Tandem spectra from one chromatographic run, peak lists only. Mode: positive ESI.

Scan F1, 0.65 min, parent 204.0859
126.0541;100% 144.0646;25% 84.0437;24% 176.0685;23% 186.0745;18% 162.0746;18% 168.0651;16% 138.0542;15% 176.1065;14% 186.0899;14% 144.1012;13% 162.0540;10% 111.0434;10% 140.0697;9% 148.0744;8% 127.0382;8% 158.0796;7% 160.0746;6%

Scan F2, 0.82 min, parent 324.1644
324.1665;100% 306.1530;66% 160.0958;54% 146.0803;46% 248.1114;32% 118.0854;21% 292.1369;19% 130.0853;14% 144.1008;13% 204.0856;12% 174.1116;11% 288.1431;10% 274.1274;10% 262.1646;9% 178.1060;9% 278.1221;8% 88.0749;8% 74.0595;7%

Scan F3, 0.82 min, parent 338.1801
338.1824;100% 160.0960;69% 174.1115;60% 192.1221;28% 118.0855;26% 320.1697;20% 132.1013;11% 142.0854;11% 88.0750;10% 98.0593;7% 112.0749;7% 74.0596;5% 85.0278;5% 178.1069;5% 156.1008;4% 320.1255;4% 306.1531;4% 144.1006;3%

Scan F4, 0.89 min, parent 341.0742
261.1171;100% 341.0723;34% 323.1222;6% 323.0850;3%

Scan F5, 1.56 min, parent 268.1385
250.1058;100% 250.0697;32% 222.0746;10% 232.0954;8% 222.1100;7% 250.1385;6% 232.0589;4% 206.0792;4% 240.0847;4% 194.0798;3% 208.0944;3% 204.0652;3% 208.0579;3%

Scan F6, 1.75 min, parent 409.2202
166.0717;100% 391.1081;96% 363.1152;61% 391.1555;55% 345.1046;41% 373.0989;40% 349.1002;21% 363.1547;21% 349.1383;20% 373.1376;20% 169.0482;19% 317.1110;18% 335.1200;17% 244.0798;17% 347.1200;16% 329.1097;16% 374.0856;14% 174.0759;14%

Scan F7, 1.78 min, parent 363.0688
363.0665;100% 345.1042;11% 317.1109;5% 243.1188;5% 345.1415;4% 335.1212;2% 319.1259;2% 301.1146;2% 283.1100;2% 303.0961;2% 299.0961;2% 346.0874;2% 289.1153;2% 142.9373;1% 345.0661;1% 327.0950;1% 318.0966;1% 290.1017;1%

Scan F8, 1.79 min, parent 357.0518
277.0942;100% 357.0496;96% 339.1180;12% 321.1088;5% 295.1033;5% 233.0693;5% 312.1060;5% 311.1238;5% 251.0791;4% 322.0920;4% 339.1562;3% 297.1060;3% 329.1090;3%

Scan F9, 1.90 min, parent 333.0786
333.0769;100% 275.0723;4% 315.0947;2% 315.1307;2% 287.0990;1% 289.1176;1% 315.0587;1% 305.1121;1% 287.1339;1% 301.1157;1%

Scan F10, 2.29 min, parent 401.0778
401.0775;100% 321.1203;94% 277.0952;6% 383.1133;6% 355.1234;4% 373.1350;3%

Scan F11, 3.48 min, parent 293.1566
293.1557;100% 171.1200;78% 275.1459;5% 172.1234;4% 105.0329;3%

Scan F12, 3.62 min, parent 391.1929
391.1906;100% 229.1399;3% 373.1335;2% 373.1755;1% 345.1384;1% 327.1257;1% 331.1222;1%

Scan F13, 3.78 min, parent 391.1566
391.1519;100% 319.1708;34% 333.1503;10% 373.1740;6% 373.1308;5% 345.1399;3% 359.1219;2% 347.1570;2% 331.1227;2% 345.1790;2% 329.1426;2% 363.1561;1% 355.1228;1% 347.1112;1%

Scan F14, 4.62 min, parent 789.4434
789.4399;100% 789.5634;4% 789.6208;4%

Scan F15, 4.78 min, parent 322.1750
322.1719;100% 304.1638;71% 183.0753;36% 305.1487;34% 260.1502;29% 277.1536;28% 287.1373;19% 261.1592;15% 303.9811;13% 232.1189;12% 259.1435;12% 305.1736;11% 181.0960;10% 167.0804;10% 165.0647;8% 289.1407;8% 153.0774;7% 177.0776;6%

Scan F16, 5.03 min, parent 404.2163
404.2125;100% 386.2040;40% 279.1323;32% 261.1220;14% 386.1613;4% 344.1947;4% 236.1497;3% 368.1920;3% 237.1576;2% 358.1662;2% 126.0906;2% 340.1556;2% 219.1121;2% 358.2076;1%

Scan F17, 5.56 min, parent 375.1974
375.1975;100% 273.1220;15% 301.1164;9% 283.1064;6% 255.1121;5% 347.1576;4% 357.1686;3% 315.1308;2% 329.1723;2% 357.1316;2% 311.1617;2% 343.1252;1% 329.1366;1% 339.1555;1% 178.0844;1% 227.1200;1% 331.1531;1% 269.1512;1%

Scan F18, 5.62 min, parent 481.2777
463.1934;100% 315.2301;55% 155.1060;45% 437.2658;45% 369.2033;42% 203.1059;42% 123.0799;41% 109.0645;41% 165.0913;41% 257.1521;40% 261.1110;39% 151.0750;39% 339.2296;38% 99.0435;38% 147.0804;38% 231.1009;38% 215.1066;37% 177.0907;37%

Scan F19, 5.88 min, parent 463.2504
463.2462;100% 445.1779;4% 339.1564;3% 399.1760;2% 445.2227;2% 381.1665;2% 427.2112;2% 177.0908;2% 381.2061;2% 403.1765;2% 163.1117;2% 135.0806;2% 229.1220;2% 219.1013;2% 191.1073;2% 173.0960;2% 121.0643;2% 149.0959;2%

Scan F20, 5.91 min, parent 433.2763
433.2809;100% 415.1704;1% 179.0695;1% 327.1561;1% 369.1661;1% 416.1693;1% 387.1762;1% 351.1556;1% 151.0742;1% 397.1603;1% 341.1734;1% 371.1798;1% 177.0885;1% 309.1445;1% 323.1600;1%

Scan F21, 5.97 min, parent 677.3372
324.1062;100% 126.0907;59% 306.0955;17% 516.2317;13% 409.1570;12% 617.3162;10% 391.1474;10% 498.2218;9% 320.1587;9% 211.1430;8% 417.1996;8% 474.2245;8% 305.1479;7% 278.1383;7% 282.0954;7% 416.2163;7% 373.1375;6% 492.2338;5%

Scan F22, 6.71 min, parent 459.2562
459.2537;100% 387.2333;37% 388.2366;5%

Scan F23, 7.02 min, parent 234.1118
173.0951;100% 234.1140;83% 135.0797;37% 161.0952;34% 147.0796;24% 222.0453;24% 214.0403;22% 190.0402;21% 100.0385;12% 198.0455;12% 145.1003;10% 155.0843;7% 218.0346;7% 194.0350;6% 145.0644;6% 166.0400;6% 74.0230;4% 156.0561;3%

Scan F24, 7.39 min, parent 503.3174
503.3171;100% 503.2185;12% 502.3040;2%

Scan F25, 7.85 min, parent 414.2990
414.3011;100% 339.2661;71% 321.2560;42% 215.1778;20% 158.0801;20% 201.1626;17% 76.0387;12% 149.1316;12% 161.1315;12% 135.1158;10% 175.1466;9% 189.1634;8% 238.1439;8% 243.2099;7% 229.1582;7% 252.1586;7% 147.1161;7% 159.1161;7%

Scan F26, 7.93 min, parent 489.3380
489.3449;100% 110.0958;11% 472.3766;7% 279.2294;1% 277.2137;1%

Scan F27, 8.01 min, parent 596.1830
309.2408;100% 327.2502;31% 235.2047;26% 374.1424;17% 278.2462;13% 217.1946;12% 155.0090;10% 271.2245;10% 62.0595;10% 376.1412;8% 455.1647;5% 173.0207;5% 123.1166;5% 95.0850;5% 121.1009;4% 216.0619;4% 578.4006;4% 85.1010;4%

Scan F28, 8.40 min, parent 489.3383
489.3374;100% 488.3266;11% 489.2850;5%

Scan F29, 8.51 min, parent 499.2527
237.1111;100% 209.1163;37% 293.1736;8%

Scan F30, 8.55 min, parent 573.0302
169.0251;100% 124.9990;99% 267.0014;29% 245.0327;15% 343.0089;14% 201.0065;6% 247.0296;5% 345.0074;5% 98.9834;4%

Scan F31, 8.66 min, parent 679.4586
679.4565;100% 679.6008;3%

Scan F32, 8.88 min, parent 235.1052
235.1048;100% 151.0381;52% 111.0528;21% 152.0414;3%

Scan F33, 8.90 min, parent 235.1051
235.1048;100% 151.0381;46% 111.0529;18% 152.0414;2%

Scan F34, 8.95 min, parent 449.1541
426.1370;100% 421.1313;39% 444.1479;32% 403.1212;26% 289.2145;13% 431.2999;10% 408.1249;9% 155.0096;8% 413.2874;8% 271.2037;7% 257.0612;7% 95.0845;5% 383.0945;5% 89.0590;5% 133.0853;4% 136.9991;4% 111.1163;4% 109.1006;4%

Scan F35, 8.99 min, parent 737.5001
737.4971;100%

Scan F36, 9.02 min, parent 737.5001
737.4974;100%

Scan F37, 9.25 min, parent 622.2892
524.3103;100% 622.2861;31% 525.3135;26% 506.2998;18% 604.2747;8% 507.3031;5% 156.1008;5% 488.2862;4% 432.2639;4% 586.2625;3%

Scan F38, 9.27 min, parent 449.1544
421.1317;100% 403.1212;78% 426.1371;63% 431.2904;29% 383.0948;22% 444.1479;21% 121.0388;11% 408.1268;10% 449.1526;7% 233.1519;6% 89.0590;6% 95.0849;5% 155.0095;4% 385.1105;4% 123.1163;4% 121.1001;4% 109.1002;4% 139.0493;4%

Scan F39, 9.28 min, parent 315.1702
315.1698;100% 170.0849;88% 154.1079;51% 171.0884;7% 186.1642;4% 155.1115;4% 114.9607;3% 116.9733;3%

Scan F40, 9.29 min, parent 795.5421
795.5386;100%

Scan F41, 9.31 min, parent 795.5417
795.5386;100% 795.7218;3% 795.6686;3%

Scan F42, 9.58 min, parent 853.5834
853.5801;100% 853.7187;4% 853.7847;4%

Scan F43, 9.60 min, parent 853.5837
853.5797;100% 853.7170;5% 853.7841;3%

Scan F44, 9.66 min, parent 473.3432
473.3383;100% 109.1002;1% 455.3466;1% 95.0848;1% 415.3003;1% 121.1005;1% 341.2619;1% 107.0847;1% 135.1161;1% 133.1000;1% 149.0949;1% 147.1156;1% 159.1155;1% 123.1157;1% 173.1313;1% 437.3372;1% 161.1311;1% 231.1357;1%

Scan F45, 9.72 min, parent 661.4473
661.4449;100% 517.3644;3% 341.2597;1% 631.6086;1% 618.5062;1% 620.3954;1% 454.2511;1% 142.0480;1% 174.9276;1% 354.3376;1% 168.0095;1% 123.8637;1% 426.6741;1% 488.5522;1% 267.0496;1% 111.1384;1% 529.9636;1% 152.8397;1%

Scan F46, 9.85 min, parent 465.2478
465.2416;100% 385.2757;21% 149.9843;9% 427.2973;7% 71.8784;7% 208.1013;7% 76.9138;7% 118.0270;6%

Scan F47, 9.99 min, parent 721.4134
371.1594;100% 561.3914;89% 373.1596;83% 372.1632;70% 341.2617;33% 139.1101;21% 266.2083;18% 663.4153;18% 107.0840;17% 124.9987;15% 429.3153;12% 256.1905;11% 308.9233;11% 499.2701;11% 378.4406;11% 473.3270;11% 182.8371;11% 161.1607;11%

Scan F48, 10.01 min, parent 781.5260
781.5230;100% 781.7020;4% 781.6468;3%

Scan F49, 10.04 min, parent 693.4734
693.4715;100%

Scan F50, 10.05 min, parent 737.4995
737.4974;100%

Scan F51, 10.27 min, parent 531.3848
531.3831;100% 411.3061;1%

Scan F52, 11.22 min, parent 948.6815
221.8505;100% 892.8617;99% 890.7697;98% 83.8993;96% 792.8481;94% 560.6886;93% 697.4565;92% 288.8403;91% 176.1296;90% 126.0553;89% 560.5961;82% 153.8611;80%

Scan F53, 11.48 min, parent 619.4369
619.4355;100% 499.3553;1%

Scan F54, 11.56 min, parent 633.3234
633.3214;100% 513.3718;4% 514.3779;1%

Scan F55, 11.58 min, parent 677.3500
677.3473;100% 557.3992;3% 558.3994;1%

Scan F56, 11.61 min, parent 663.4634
663.4609;100% 543.3807;1%

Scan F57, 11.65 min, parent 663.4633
663.4559;100% 543.3802;1%

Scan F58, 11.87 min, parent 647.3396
647.3369;100% 527.3908;3% 399.2317;1% 431.7152;1% 589.4258;1% 453.0755;1% 95.0709;1% 285.9366;1% 330.2997;1% 183.0768;1% 252.1669;1% 298.2586;1% 413.3072;1% 506.9028;1% 303.0000;1% 493.6715;1% 78.0780;1% 52.0712;1%

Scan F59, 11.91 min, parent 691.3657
691.3630;100% 571.4152;4% 572.4161;2% 63.0404;1%

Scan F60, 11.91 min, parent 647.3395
647.3370;100% 527.3870;3% 528.3926;1% 567.3780;1%

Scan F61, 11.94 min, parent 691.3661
691.3628;100% 571.4126;3% 572.4119;1%

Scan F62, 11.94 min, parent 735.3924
735.3883;100% 615.4401;2% 385.1730;1% 616.4354;1% 386.1771;1%

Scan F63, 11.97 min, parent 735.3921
735.3884;100% 615.4389;2% 385.1732;1% 372.1622;1% 371.1563;1% 451.2241;1% 386.1740;1% 616.4340;1%

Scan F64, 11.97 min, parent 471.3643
471.3627;100% 386.1786;1%

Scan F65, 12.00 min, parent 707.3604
707.3580;100% 227.1990;14% 587.4093;3% 579.4221;1% 588.4028;1%

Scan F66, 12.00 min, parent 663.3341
543.3837;100% 535.3954;67% 544.3904;34% 575.4357;22% 422.2645;20% 421.2633;19% 536.3888;19%

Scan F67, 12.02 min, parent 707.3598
707.3582;100% 227.1991;5% 587.4066;2% 588.4072;1%

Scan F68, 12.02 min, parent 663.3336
663.3239;100% 535.3932;7% 543.3845;3% 536.3979;2% 544.3836;1% 422.2666;1% 575.4399;1% 542.4030;1% 495.2596;1% 421.2634;1%

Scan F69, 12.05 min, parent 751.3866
751.3845;100% 387.1753;4% 386.1781;4% 388.1755;3% 385.1743;3% 631.4241;2% 469.2870;1% 227.1982;1%

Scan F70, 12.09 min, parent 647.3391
647.3365;100% 527.3869;3% 218.7506;1% 570.4728;1% 92.0294;1% 619.5933;1% 101.0127;1% 491.1301;1% 447.1610;1% 84.8945;1% 629.2031;1% 495.8039;1% 164.8674;1%

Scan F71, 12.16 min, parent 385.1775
385.1761;100% 385.2899;28%

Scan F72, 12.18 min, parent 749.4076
749.4046;100% 385.1761;77% 386.1794;67% 387.1751;23% 629.4591;3%

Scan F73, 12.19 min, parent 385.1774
385.1761;100% 385.2899;33%

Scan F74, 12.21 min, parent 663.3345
663.3329;100% 543.3842;3% 378.2030;1% 544.3851;1% 535.3898;1% 542.4014;1%

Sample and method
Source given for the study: environmental samples
Instrument: LTQ Orbitrap Elite
Study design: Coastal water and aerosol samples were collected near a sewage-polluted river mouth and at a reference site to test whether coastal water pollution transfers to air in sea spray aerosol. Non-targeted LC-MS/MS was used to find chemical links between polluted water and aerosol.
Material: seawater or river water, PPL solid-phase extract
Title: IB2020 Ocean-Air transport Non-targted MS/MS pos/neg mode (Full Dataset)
